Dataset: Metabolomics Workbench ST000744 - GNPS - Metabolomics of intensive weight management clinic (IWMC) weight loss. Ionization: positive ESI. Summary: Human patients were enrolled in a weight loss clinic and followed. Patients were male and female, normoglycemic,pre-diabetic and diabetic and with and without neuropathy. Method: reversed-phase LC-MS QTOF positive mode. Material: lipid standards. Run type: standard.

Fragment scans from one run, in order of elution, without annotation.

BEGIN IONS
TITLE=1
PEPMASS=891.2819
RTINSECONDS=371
59.063 5
556.507 2
613.501 5
614.531 12
680.509 2
739.561 24
831.532 9
831.564 2
860.510 2
861.479 2
874.590 4
891.278 100
END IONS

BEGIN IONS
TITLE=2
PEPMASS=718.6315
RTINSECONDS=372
125.000 4
184.073 100
185.076 30
700.582 9
716.300 4
END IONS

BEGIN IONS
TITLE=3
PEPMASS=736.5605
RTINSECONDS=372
264.270 1
294.278 1
346.025 1
469.804 1
516.512 5
534.522 5
551.497 1
652.445 1
696.468 2
707.020 5
736.560 100
END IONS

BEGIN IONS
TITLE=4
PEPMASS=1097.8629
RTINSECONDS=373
556.503 5
680.495 12
739.565 100
740.570 14
1097.861 59
END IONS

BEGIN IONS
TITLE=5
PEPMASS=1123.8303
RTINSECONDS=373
184.072 2
184.091 2
680.474 3
680.510 4
717.586 17
718.577 7
718.610 9
723.584 2
739.569 67
740.554 7
740.588 6
1123.829 100
END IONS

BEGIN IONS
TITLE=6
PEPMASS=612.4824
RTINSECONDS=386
183.138 10
195.102 7
223.097 6
251.090 9
269.100 14
279.159 5
355.071 5
539.388 12
539.415 5
549.423 5
549.447 25
577.451 5
595.467 7
612.485 100
END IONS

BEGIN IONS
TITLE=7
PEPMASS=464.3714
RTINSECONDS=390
74.098 55
149.021 5
207.027 5
302.147 2
341.013 2
343.007 1
354.374 3
417.328 11
429.117 1
436.448 1
447.343 1
447.370 6
464.373 100
END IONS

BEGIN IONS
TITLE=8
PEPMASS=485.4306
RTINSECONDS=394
59.063 21
271.285 1
301.132 3
301.155 3
324.322 2
384.323 1
424.320 2
424.990 3
425.073 2
450.352 2
450.459 2
467.442 4
483.901 2
485.429 100
END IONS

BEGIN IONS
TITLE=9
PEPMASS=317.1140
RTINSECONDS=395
88.112 2
98.976 2
176.112 1
214.956 1
256.965 29
257.243 1
258.252 2
274.976 6
282.249 4
298.896 2
299.159 2
300.144 3
300.287 3
317.115 100
END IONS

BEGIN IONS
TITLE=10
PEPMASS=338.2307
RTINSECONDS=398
59.063 100
60.066 17
60.084 16
205.083 3
280.104 7
303.303 7
321.193 4
321.313 7
END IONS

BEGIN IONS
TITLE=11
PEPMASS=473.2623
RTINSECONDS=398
59.063 12
88.112 4
195.063 2
301.144 7
378.906 3
413.266 100
414.259 3
473.263 87
END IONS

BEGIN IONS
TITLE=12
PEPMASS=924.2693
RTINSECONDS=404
221.085 1
223.063 1
267.000 2
281.052 4
341.018 5
355.069 15
371.102 15
429.088 12
445.122 10
503.101 2
519.130 1
519.150 2
889.234 11
924.262 100
END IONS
